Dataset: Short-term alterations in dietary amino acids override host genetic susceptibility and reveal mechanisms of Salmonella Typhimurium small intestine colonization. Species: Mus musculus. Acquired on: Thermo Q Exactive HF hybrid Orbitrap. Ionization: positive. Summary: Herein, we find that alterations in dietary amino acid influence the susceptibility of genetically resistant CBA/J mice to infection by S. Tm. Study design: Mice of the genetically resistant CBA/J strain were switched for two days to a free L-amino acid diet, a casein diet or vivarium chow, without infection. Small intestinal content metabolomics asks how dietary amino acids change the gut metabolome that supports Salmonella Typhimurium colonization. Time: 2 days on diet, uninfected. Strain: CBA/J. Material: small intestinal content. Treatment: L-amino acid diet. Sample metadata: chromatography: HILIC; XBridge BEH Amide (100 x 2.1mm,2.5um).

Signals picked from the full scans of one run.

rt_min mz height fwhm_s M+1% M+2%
10.01 337.1609 2.0e6 11 - -
10.01 337.1832 1.6e6 14 - -
10.01 596.3514 6.1e5 5 35 -
10.01 74.0964 3.4e6 4 - -
10.01 911.4443 5.9e5 4 - -
10.01 298.6792 4.1e5 5 - -
10.02 607.2967 7.6e5 6 22 -
10.02 737.3674 4.0e5 4 - -
10.02 309.1550 5.5e5 6 - -
10.03 270.1197 6.2e5 5 13 -
10.04 305.1820 1.3e6 7 - -
10.04 359.1536 6.5e5 21 - -
10.04 205.1184 5.5e5 5 - -
10.04 340.1793 5.1e5 16 - -
10.04 338.7452 4.8e5 19 - -
10.04 277.1587 4.3e5 11 - -
10.04 591.3447 7.1e5 6 75 -
10.04 349.2080 5.5e5 4 26 -
10.05 673.3361 2.2e6 13 - -
10.05 84.2916 1.7e6 18 - -
10.05 267.1564 1.1e6 5 16 -
10.05 244.1713 8.2e5 4 26 -
10.05 364.1349 4.0e5 5 - -
10.06 310.1631 6.0e5 4 - -
10.06 309.1556 5.8e5 5 - -
10.06 338.1692 3.6e6 18 - -
10.06 488.2576 6.7e5 4 - -
10.06 779.0845 4.4e5 5 - -
10.07 339.1760 3.5e6 18 - -
10.07 84.2925 8.5e5 19 - -
10.07 390.2094 5.3e5 6 - -
10.07 388.2917 2.7e6 6 22 -
10.07 487.3351 7.9e5 6 23 -
10.07 674.3396 6.1e5 11 27 -
10.07 335.6090 5.0e5 19 - -
10.08 337.1836 1.8e6 8 15 -
10.08 130.0976 1.3e6 16 - -
10.08 779.4191 4.7e5 5 71 -
10.08 400.1449 4.5e5 11 - -
10.09 291.1661 9.8e5 18 - -
10.09 310.1630 6.9e5 1 - -
10.09 351.1639 5.3e5 5 30 -
10.09 337.1962 4.4e5 3 - -
10.09 360.1988 2.0e6 6 - -
10.09 194.6497 9.8e5 5 - -
10.09 290.1458 9.7e5 6 22 -
10.09 309.1551 7.1e5 2 - -
10.10 645.3301 5.1e5 10 - -
10.11 309.1553 9.2e5 3 - -
10.11 729.3745 4.9e5 3 102 -
10.11 346.2084 1.0e6 6 19 -
10.11 504.1922 5.3e5 4 23 -
10.11 337.1435 3.9e5 3 - -
10.12 362.2033 5.3e5 6 27 -
10.13 360.1764 1.1e6 5 19 -
10.13 399.1609 4.8e5 5 - -
10.13 337.1620 9.0e5 3 - -
10.14 309.1739 6.4e5 2 - -
10.15 553.3086 6.9e5 4 59 -
10.15 429.1715 5.2e5 5 - -
10.15 391.1934 3.8e5 6 - -
10.15 74.0964 3.4e6 7 - -
10.15 347.1673 4.4e5 5 - -
10.16 560.3163 4.3e5 5 55 -
10.16 310.1631 1.3e6 4 - -
10.16 262.1398 8.7e5 6 11 -
10.16 626.2878 4.8e5 24 - -
10.17 309.1549 1.5e6 4 - -
10.17 459.3288 6.5e5 5 26 -
10.17 635.3439 5.7e5 8 - -
10.17 376.2190 5.4e5 5 24 -
10.17 616.3411 4.3e5 5 - -
10.18 271.6867 4.0e5 3 28 -
10.18 310.1632 1.4e6 3 - -
10.18 147.1129 5.7e5 22 - -
10.18 542.3661 4.0e5 6 32 -
10.18 270.1687 3.8e5 4 28 -
10.19 391.2262 8.8e5 5 44 -
10.19 307.1499 4.1e5 11 - -
10.19 539.3301 2.5e6 5 29 5
10.19 235.1482 8.3e5 5 9 -
10.19 1025.5106 4.5e5 3 - -
10.19 312.1729 4.0e5 11 - -
10.19 363.1984 4.0e5 5 16 -
10.20 319.1723 8.6e5 5 13 -
10.20 389.2141 1.8e6 5 17 -
10.20 118.0862 8.7e5 32 - -
10.20 447.2561 4.6e5 6 19 -
10.20 401.0608 9.9e5 5 - -
10.20 274.1285 5.0e5 10 18 -
10.20 130.0863 4.9e5 10 - -
10.21 273.1444 2.0e6 12 - -
10.21 292.1584 6.6e5 11 - -
10.21 307.7933 4.1e5 12 - -
10.21 310.5468 4.1e5 12 - -
10.21 320.1815 1.5e6 6 16 -
10.21 534.2882 4.8e5 5 - -
10.22 617.3239 3.1e6 9 28 -
10.22 77.2899 1.4e6 8 - -
10.22 84.0812 1.0e6 13 8 -
